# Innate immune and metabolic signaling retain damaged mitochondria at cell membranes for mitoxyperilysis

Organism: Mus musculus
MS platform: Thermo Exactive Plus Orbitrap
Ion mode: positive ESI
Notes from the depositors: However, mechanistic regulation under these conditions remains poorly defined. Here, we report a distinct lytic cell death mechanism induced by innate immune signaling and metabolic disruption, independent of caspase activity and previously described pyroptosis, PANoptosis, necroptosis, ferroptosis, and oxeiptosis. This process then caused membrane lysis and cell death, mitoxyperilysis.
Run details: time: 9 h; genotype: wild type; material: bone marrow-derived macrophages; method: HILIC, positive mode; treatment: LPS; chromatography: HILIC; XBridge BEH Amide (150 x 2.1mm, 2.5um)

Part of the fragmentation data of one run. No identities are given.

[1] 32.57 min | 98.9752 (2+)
56.965 <100.0%>
71.049 <1.2%>
98.975 <76.6%>
116.986 <34.9%>

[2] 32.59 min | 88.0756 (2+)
53.003 <0.6%>
56.050 <1.3%>
56.965 <1.1%>
60.045 <3.0%>
70.065 <30.3%>
71.049 <1.9%>
71.069 <1.5%>
72.998 <4.1%>
76.515 <0.5%>
88.076 <100.0%>

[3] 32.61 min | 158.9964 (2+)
56.965 <10.3%>
71.049 <1.1%>
72.044 <6.0%>
72.081 <1.1%>
98.975 <100.0%>
99.979 <7.5%>
114.055 <2.7%>
116.986 <76.5%>
117.070 <1.8%>
117.989 <5.8%>
131.086 <3.0%>
131.118 <1.4%>
134.996 <36.7%>
135.957 <1.3%>
136.000 <3.5%>
153.007 <3.7%>
153.967 <2.1%>

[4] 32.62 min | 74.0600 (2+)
56.050 <12.3%>
57.034 <26.3%>
74.060 <100.0%>

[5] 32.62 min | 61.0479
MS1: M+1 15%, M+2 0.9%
61.042 <16.8%>
61.048 <100.0%>

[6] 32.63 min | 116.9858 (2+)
56.965 <38.1%>
59.061 <2.3%>
72.044 <4.5%>
98.975 <100.0%>
100.112 <1.2%>
116.986 <74.3%>
134.996 <38.2%>

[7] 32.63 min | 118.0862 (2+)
56.965 <0.8%>
58.065 <7.8%>
59.073 <7.8%>
72.044 <2.0%>
72.081 <1.9%>
76.933 <0.7%>
83.202 <0.6%>
99.979 <1.9%>
100.112 <2.5%>
118.086 <100.0%>
136.000 <1.0%>

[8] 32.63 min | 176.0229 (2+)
56.965 <3.8%>
98.975 <100.0%>
116.002 <1.3%>
116.972 <16.1%>
116.986 <82.7%>
131.995 <4.8%>
133.975 <18.5%>
134.013 <1.2%>
134.959 <2.7%>
134.996 <39.7%>
151.985 <7.9%>
152.969 <8.8%>
153.007 <5.3%>
157.974 <2.2%>
158.013 <6.2%>
176.023 <7.9%>
193.996 <1.7%>
194.034 <1.3%>

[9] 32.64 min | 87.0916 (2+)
53.039 <1.1%>
59.049 <6.7%>
59.061 <4.2%>
69.034 <3.9%>
70.065 <70.1%>
87.092 <100.0%>

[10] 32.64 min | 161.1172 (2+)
57.070 <1.7%>
72.081 <1.5%>
87.044 <19.3%>
91.054 <1.4%>
101.008 <17.4%>
105.070 <6.9%>
118.967 <1.5%>
118.982 <1.2%>
119.019 <100.0%>
119.086 <5.5%>
119.968 <1.5%>
120.020 <2.9%>
133.065 <14.4%>
133.101 <4.5%>
137.030 <30.3%>
143.036 <6.4%>
179.040 <7.7%>
179.057 <4.0%>

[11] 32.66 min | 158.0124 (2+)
56.965 <4.9%>
97.991 <1.3%>
98.975 <100.0%>
116.002 <1.4%>
116.972 <10.6%>
116.986 <56.0%>
134.959 <1.9%>
134.996 <16.9%>
152.969 <3.7%>
153.007 <1.3%>

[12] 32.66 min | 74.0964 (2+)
56.050 <4.9%>
57.034 <10.3%>
74.096 <100.0%>
91.622 <0.6%>

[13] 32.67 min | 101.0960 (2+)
53.003 <5.8%>
53.039 <1.4%>
55.055 <29.6%>
56.050 <3.1%>
56.965 <1.9%>
57.070 <100.0%>
58.961 <3.4%>
59.049 <7.2%>
59.061 <14.2%>
60.045 <3.4%>
72.081 <1.3%>
83.049 <1.9%>
84.044 <1.0%>
118.982 <1.2%>
119.019 <11.6%>

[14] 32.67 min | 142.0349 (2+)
60.045 <2.7%>
82.998 <2.2%>
96.089 <1.1%>
100.024 <2.6%>
100.971 <1.1%>
101.008 <20.1%>
118.035 <8.6%>
118.982 <1.0%>
119.019 <100.0%>
124.024 <9.1%>
136.046 <6.1%>
137.030 <30.8%>
142.035 <73.8%>
160.045 <30.2%>

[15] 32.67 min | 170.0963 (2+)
59.061 <0.5%>
68.049 <1.0%>
70.065 <1.7%>
92.049 <8.7%>
93.057 <7.4%>
111.092 <12.4%>
170.096 <100.0%>

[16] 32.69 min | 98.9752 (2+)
56.965 <100.0%>
98.975 <70.6%>
116.986 <34.0%>

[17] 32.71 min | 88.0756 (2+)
56.050 <0.8%>
56.965 <1.4%>
60.045 <3.3%>
70.065 <29.2%>
71.049 <1.7%>
71.069 <1.7%>
72.998 <3.0%>
76.515 <1.5%>
88.076 <100.0%>

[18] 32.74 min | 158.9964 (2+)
56.965 <9.8%>
71.049 <1.2%>
72.044 <6.9%>
72.081 <1.2%>
98.975 <100.0%>
99.979 <6.6%>
114.055 <2.9%>
116.986 <80.5%>
117.070 <1.1%>
117.989 <5.8%>
131.085 <3.4%>
131.118 <1.6%>
134.996 <40.2%>
135.956 <1.1%>
136.000 <3.0%>
153.007 <4.3%>
153.967 <2.3%>

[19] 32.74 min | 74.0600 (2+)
56.050 <12.9%>
57.034 <23.1%>
74.060 <100.0%>

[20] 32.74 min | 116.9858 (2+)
56.965 <42.1%>
57.935 <1.3%>
59.061 <2.6%>
72.044 <5.1%>
98.975 <100.0%>
100.112 <1.1%>
116.986 <83.6%>
134.996 <40.9%>

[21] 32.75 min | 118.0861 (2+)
56.050 <0.6%>
56.965 <0.8%>
58.065 <6.1%>
59.073 <7.4%>
72.044 <1.5%>
72.081 <1.8%>
74.060 <0.6%>
99.979 <1.7%>
100.112 <2.2%>
118.086 <100.0%>

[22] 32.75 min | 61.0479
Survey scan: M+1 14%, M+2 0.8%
61.042 <17.4%>
61.048 <100.0%>

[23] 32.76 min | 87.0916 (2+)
53.002 <0.7%>
53.039 <1.1%>
59.049 <7.8%>
59.061 <4.9%>
69.034 <3.5%>
70.065 <61.8%>
87.092 <100.0%>

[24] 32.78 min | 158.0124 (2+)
56.965 <5.3%>
97.991 <1.4%>
98.975 <100.0%>
116.002 <1.3%>
116.972 <11.2%>
116.986 <49.9%>
134.959 <1.7%>
134.996 <14.8%>
152.969 <3.4%>

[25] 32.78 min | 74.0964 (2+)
56.050 <5.3%>
57.034 <10.4%>
74.096 <100.0%>
91.622 <0.6%>

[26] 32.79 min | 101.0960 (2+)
53.003 <5.7%>
53.039 <1.8%>
55.055 <29.9%>
56.050 <2.9%>
56.965 <2.5%>
57.070 <100.0%>
58.961 <2.5%>
59.049 <6.6%>
59.061 <14.3%>
60.045 <3.3%>
72.081 <1.3%>
83.049 <2.4%>
118.982 <1.2%>
119.019 <12.4%>

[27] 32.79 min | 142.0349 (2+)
60.045 <2.7%>
82.998 <2.2%>
96.089 <1.5%>
100.024 <2.7%>
101.008 <21.3%>
118.035 <8.8%>
119.019 <100.0%>
124.024 <6.9%>
136.046 <5.7%>
137.030 <32.4%>
142.035 <71.7%>
160.045 <28.7%>

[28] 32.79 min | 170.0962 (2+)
68.050 <1.4%>
70.065 <2.1%>
92.049 <8.5%>
93.057 <7.0%>
111.092 <12.0%>
170.096 <100.0%>

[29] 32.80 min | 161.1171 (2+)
57.070 <1.7%>
87.044 <20.9%>
98.975 <2.6%>
100.971 <1.8%>
101.008 <18.4%>
105.070 <4.7%>
116.986 <3.1%>
119.019 <100.0%>
119.086 <4.8%>
119.967 <1.4%>
120.020 <3.2%>
133.065 <14.4%>
133.101 <5.7%>
137.029 <26.9%>
138.030 <1.5%>
143.035 <7.9%>
179.040 <7.6%>
179.057 <3.2%>

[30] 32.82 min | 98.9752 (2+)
56.965 <100.0%>
71.049 <1.3%>
98.975 <73.8%>
116.986 <36.4%>

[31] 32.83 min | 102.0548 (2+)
55.055 <2.4%>
56.050 <100.0%>
57.070 <12.2%>
58.065 <2.1%>
58.074 <14.6%>
59.961 <1.8%>
60.045 <16.0%>
60.081 <15.7%>
74.060 <5.7%>
74.096 <2.5%>
84.044 <26.0%>
84.081 <3.3%>
85.065 <1.8%>
102.055 <23.2%>

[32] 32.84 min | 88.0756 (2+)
56.050 <1.2%>
56.965 <1.0%>
60.045 <2.5%>
70.065 <30.3%>
71.049 <1.6%>
71.068 <1.1%>
72.998 <3.7%>
76.515 <1.8%>
88.076 <100.0%>

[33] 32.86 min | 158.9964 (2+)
56.965 <9.7%>
71.049 <1.1%>
72.044 <6.5%>
81.070 <1.1%>
98.975 <100.0%>
99.979 <8.2%>
114.055 <3.6%>
115.123 <1.2%>
116.986 <81.6%>
117.070 <1.7%>
117.989 <6.3%>
131.086 <4.1%>
131.118 <2.0%>
134.996 <40.3%>
136.000 <3.0%>
153.007 <3.6%>
153.967 <1.9%>

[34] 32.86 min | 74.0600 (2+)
56.050 <13.5%>
57.034 <24.8%>
74.060 <100.0%>

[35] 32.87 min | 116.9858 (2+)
56.965 <40.4%>
57.935 <1.1%>
59.061 <3.3%>
72.044 <4.6%>
98.975 <100.0%>
100.112 <1.2%>
116.986 <75.1%>
134.996 <41.4%>

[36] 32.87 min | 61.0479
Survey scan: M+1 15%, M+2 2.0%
61.042 <17.1%>
61.048 <100.0%>

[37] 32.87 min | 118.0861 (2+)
56.965 <1.1%>
58.065 <6.3%>
59.073 <7.4%>
72.044 <1.5%>
72.081 <1.7%>
83.200 <0.7%>
99.979 <1.8%>
100.039 <0.5%>
100.112 <2.0%>
118.086 <100.0%>
136.000 <0.9%>

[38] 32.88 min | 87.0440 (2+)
53.003 <1.0%>
53.039 <2.0%>
58.065 <1.5%>
59.049 <14.6%>
59.061 <7.6%>
69.034 <5.5%>
70.065 <100.0%>
87.044 <84.0%>
91.623 <3.1%>

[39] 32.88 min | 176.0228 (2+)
56.965 <3.0%>
97.991 <1.2%>
98.975 <100.0%>
116.002 <2.0%>
116.972 <14.0%>
116.986 <79.4%>
131.995 <4.0%>
133.975 <15.9%>
134.959 <2.5%>
134.997 <38.5%>
151.985 <9.1%>
152.969 <8.1%>
153.007 <4.2%>
157.975 <1.9%>
158.013 <5.7%>
176.023 <8.4%>
193.996 <1.2%>

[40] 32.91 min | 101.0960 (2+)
53.003 <6.1%>
53.039 <1.1%>
55.055 <30.2%>
56.050 <2.6%>
56.965 <2.1%>
57.070 <100.0%>
58.961 <3.3%>
59.049 <7.3%>
59.061 <12.9%>
60.045 <3.0%>
72.081 <1.4%>
83.049 <1.9%>
118.982 <1.2%>
119.019 <11.2%>

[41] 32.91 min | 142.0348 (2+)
60.045 <3.8%>
82.998 <1.9%>
96.089 <1.6%>
97.065 <1.0%>
100.024 <2.5%>
101.008 <19.7%>
118.035 <8.2%>
119.019 <100.0%>
124.024 <8.0%>
136.046 <6.9%>
137.030 <32.0%>
142.035 <70.8%>
160.045 <27.8%>

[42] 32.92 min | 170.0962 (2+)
59.061 <0.8%>
68.049 <0.9%>
70.065 <2.2%>
92.049 <8.3%>
93.057 <7.0%>
111.092 <13.0%>
170.096 <100.0%>

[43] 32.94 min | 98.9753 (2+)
56.965 <100.0%>
71.049 <1.1%>
98.975 <72.2%>
116.986 <33.7%>

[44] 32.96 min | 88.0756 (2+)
56.050 <1.0%>
56.965 <1.2%>
60.045 <3.2%>
70.065 <31.4%>
71.049 <1.8%>
71.068 <1.5%>
72.998 <3.7%>
76.515 <1.8%>
88.076 <100.0%>

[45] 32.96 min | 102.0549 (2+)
53.003 <1.1%>
55.055 <2.5%>
56.050 <100.0%>
57.070 <11.8%>
58.065 <3.5%>
58.074 <13.6%>
59.961 <1.8%>
60.045 <15.7%>
60.081 <14.6%>
74.060 <6.4%>
74.096 <3.1%>
84.044 <29.2%>
84.081 <3.4%>
85.028 <2.9%>
85.065 <2.0%>
102.055 <24.5%>

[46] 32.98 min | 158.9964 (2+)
56.965 <10.4%>
72.044 <6.7%>
72.081 <1.1%>
98.975 <100.0%>
99.979 <7.0%>
114.055 <2.5%>
116.986 <79.6%>
117.070 <1.4%>
117.975 <1.2%>
117.989 <5.2%>
131.086 <4.1%>
131.118 <1.0%>
134.996 <37.9%>
135.957 <1.5%>
136.000 <3.0%>
153.007 <4.7%>
153.967 <2.3%>

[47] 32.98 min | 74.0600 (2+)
56.050 <13.6%>
57.034 <27.9%>
74.060 <100.0%>

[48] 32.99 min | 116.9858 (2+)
56.965 <41.5%>
58.065 <1.2%>
59.061 <2.5%>
72.044 <4.7%>
98.975 <100.0%>
100.112 <1.3%>
116.986 <78.6%>
134.996 <38.7%>

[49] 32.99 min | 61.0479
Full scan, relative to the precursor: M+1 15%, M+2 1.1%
61.042 <17.2%>
61.048 <100.0%>

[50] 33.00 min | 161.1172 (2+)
57.070 <2.8%>
87.044 <17.6%>
91.621 <2.8%>
100.971 <1.3%>
101.008 <16.6%>
101.971 <1.2%>
105.070 <4.9%>
118.967 <1.5%>
119.019 <100.0%>
119.085 <4.7%>
119.971 <1.1%>
120.020 <3.2%>
133.065 <11.8%>
133.101 <4.0%>
137.030 <28.4%>
143.035 <7.4%>
179.040 <8.9%>
179.057 <1.6%>

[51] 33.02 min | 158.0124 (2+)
56.965 <4.7%>
97.991 <1.6%>
98.975 <100.0%>
116.002 <1.4%>
116.972 <10.9%>
116.986 <54.3%>
134.959 <1.8%>
134.996 <13.5%>
152.969 <3.7%>
153.007 <1.0%>

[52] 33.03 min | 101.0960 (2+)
53.003 <6.1%>
53.039 <1.2%>
55.055 <28.7%>
56.050 <2.5%>
56.965 <1.8%>
57.070 <100.0%>
58.961 <3.9%>
59.049 <7.1%>
59.061 <14.6%>
60.045 <3.1%>
72.081 <1.6%>
83.049 <2.6%>
118.982 <1.8%>
119.019 <12.3%>

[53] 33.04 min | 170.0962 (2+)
68.049 <1.2%>
70.065 <2.1%>
92.049 <8.2%>
93.057 <7.4%>
111.092 <12.2%>
170.096 <100.0%>

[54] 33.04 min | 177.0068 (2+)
56.965 <4.0%>
59.049 <9.3%>
87.055 <8.6%>
95.086 <2.6%>
98.975 <100.0%>
99.979 <4.4%>
107.086 <3.4%>
116.986 <75.0%>
117.989 <5.4%>
121.101 <5.1%>
131.086 <4.6%>
134.996 <32.2%>
135.117 <2.8%>
149.023 <3.8%>
153.007 <4.0%>
153.967 <3.8%>
159.081 <6.5%>
159.117 <5.6%>

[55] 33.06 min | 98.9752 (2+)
56.965 <100.0%>
71.049 <1.2%>
98.975 <73.5%>
116.986 <36.8%>

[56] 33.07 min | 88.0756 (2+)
53.003 <0.9%>
56.050 <1.5%>
56.965 <1.3%>
60.045 <4.1%>
70.065 <29.5%>
71.049 <1.9%>
71.068 <1.3%>
72.998 <2.9%>
76.515 <1.2%>
88.076 <100.0%>

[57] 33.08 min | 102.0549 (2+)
55.055 <2.7%>
56.050 <100.0%>
57.070 <14.0%>
58.065 <3.2%>
58.074 <15.9%>
59.961 <2.2%>
60.045 <17.1%>
60.081 <13.6%>
74.060 <6.9%>
74.096 <3.4%>
84.044 <29.2%>
84.081 <3.4%>
85.028 <2.7%>
85.065 <2.3%>
102.055 <18.9%>

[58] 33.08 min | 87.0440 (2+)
53.039 <1.1%>
58.065 <1.4%>
59.049 <12.7%>
59.061 <6.2%>
69.034 <5.1%>
70.065 <100.0%>
87.044 <70.5%>

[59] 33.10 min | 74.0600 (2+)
56.050 <13.6%>
57.034 <26.8%>
74.060 <100.0%>

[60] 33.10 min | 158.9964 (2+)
56.965 <10.5%>
72.044 <7.2%>
72.081 <1.4%>
98.975 <100.0%>
99.979 <6.3%>
114.055 <2.9%>
115.123 <1.1%>
116.986 <79.2%>
117.070 <1.2%>
117.975 <1.1%>
117.989 <6.1%>
131.086 <5.1%>
131.118 <1.7%>
134.996 <40.9%>
135.957 <1.2%>
136.000 <3.0%>
153.007 <5.3%>
153.967 <2.7%>

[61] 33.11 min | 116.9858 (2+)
56.965 <39.3%>
57.935 <1.3%>
59.061 <2.5%>
72.044 <5.9%>
75.055 <1.2%>
98.975 <100.0%>
116.986 <78.3%>
134.996 <39.4%>

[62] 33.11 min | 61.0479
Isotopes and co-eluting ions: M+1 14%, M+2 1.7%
61.042 <17.5%>
61.048 <100.0%>

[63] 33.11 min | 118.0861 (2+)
56.050 <0.6%>
56.965 <0.8%>
58.065 <6.7%>
59.073 <6.8%>
72.044 <1.9%>
72.081 <1.7%>
99.979 <1.4%>
100.039 <0.5%>
100.112 <1.7%>
118.086 <100.0%>
136.000 <1.0%>

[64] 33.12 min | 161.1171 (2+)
57.070 <1.8%>
82.998 <1.2%>
87.044 <20.4%>
91.621 <1.6%>
91.623 <2.8%>
98.975 <1.6%>
101.008 <14.3%>
105.070 <5.9%>
116.986 <1.9%>
118.982 <1.4%>
119.019 <100.0%>
119.086 <4.0%>
120.020 <1.7%>
133.065 <14.4%>
133.101 <4.6%>
137.030 <25.6%>
143.036 <4.4%>
179.040 <6.7%>

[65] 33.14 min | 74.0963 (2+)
56.050 <5.8%>
57.034 <11.4%>
74.096 <100.0%>
91.623 <0.8%>

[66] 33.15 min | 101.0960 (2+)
53.003 <6.8%>
55.055 <32.3%>
56.050 <3.0%>
56.965 <1.9%>
57.070 <100.0%>
58.961 <3.3%>
59.049 <6.5%>
59.061 <15.4%>
60.045 <3.9%>
72.081 <1.6%>
83.049 <2.0%>
84.044 <1.3%>
119.019 <10.9%>

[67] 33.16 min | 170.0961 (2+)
68.050 <1.0%>
70.065 <2.1%>
92.049 <9.2%>
93.057 <7.5%>
111.092 <14.7%>
112.076 <0.8%>
163.977 <0.5%>
170.096 <100.0%>

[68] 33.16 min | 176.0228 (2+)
56.965 <3.8%>
98.975 <100.0%>
116.972 <18.4%>
116.986 <84.1%>
131.995 <5.8%>
133.975 <16.0%>
134.959 <2.9%>
134.996 <42.4%>
151.985 <8.9%>
152.969 <9.3%>
153.007 <5.4%>
157.975 <2.0%>
158.012 <5.7%>
170.980 <1.6%>
176.023 <9.3%>
193.996 <1.5%>
194.034 <1.3%>

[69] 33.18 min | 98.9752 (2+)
56.965 <100.0%>
98.975 <71.9%>
116.986 <35.1%>

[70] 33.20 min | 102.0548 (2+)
55.055 <1.8%>
56.050 <100.0%>
57.070 <10.9%>
58.065 <2.5%>
58.073 <11.7%>
60.045 <14.5%>
60.081 <12.2%>
74.060 <5.8%>
74.096 <2.6%>
84.044 <25.1%>
84.081 <2.9%>
85.028 <3.1%>
102.055 <20.6%>

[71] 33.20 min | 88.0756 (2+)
53.039 <0.5%>
56.050 <0.6%>
56.965 <1.1%>
60.045 <3.8%>
70.065 <28.5%>
71.049 <2.1%>
71.068 <1.0%>
72.998 <3.7%>
76.515 <1.4%>
85.520 <0.9%>
88.076 <100.0%>

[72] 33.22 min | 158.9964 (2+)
56.965 <10.7%>
71.049 <1.3%>
72.044 <7.6%>
72.081 <1.3%>
98.975 <100.0%>
99.979 <7.3%>
114.055 <2.6%>
115.123 <1.3%>
116.986 <79.9%>
117.070 <1.7%>
117.975 <1.1%>
117.989 <5.6%>
131.086 <4.6%>
131.118 <1.7%>
134.996 <38.3%>
136.000 <3.3%>
153.007 <3.5%>
153.967 <2.0%>

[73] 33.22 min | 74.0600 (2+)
56.050 <13.8%>
57.034 <25.2%>
74.060 <100.0%>

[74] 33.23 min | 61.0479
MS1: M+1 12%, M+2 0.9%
61.042 <17.7%>
61.048 <100.0%>
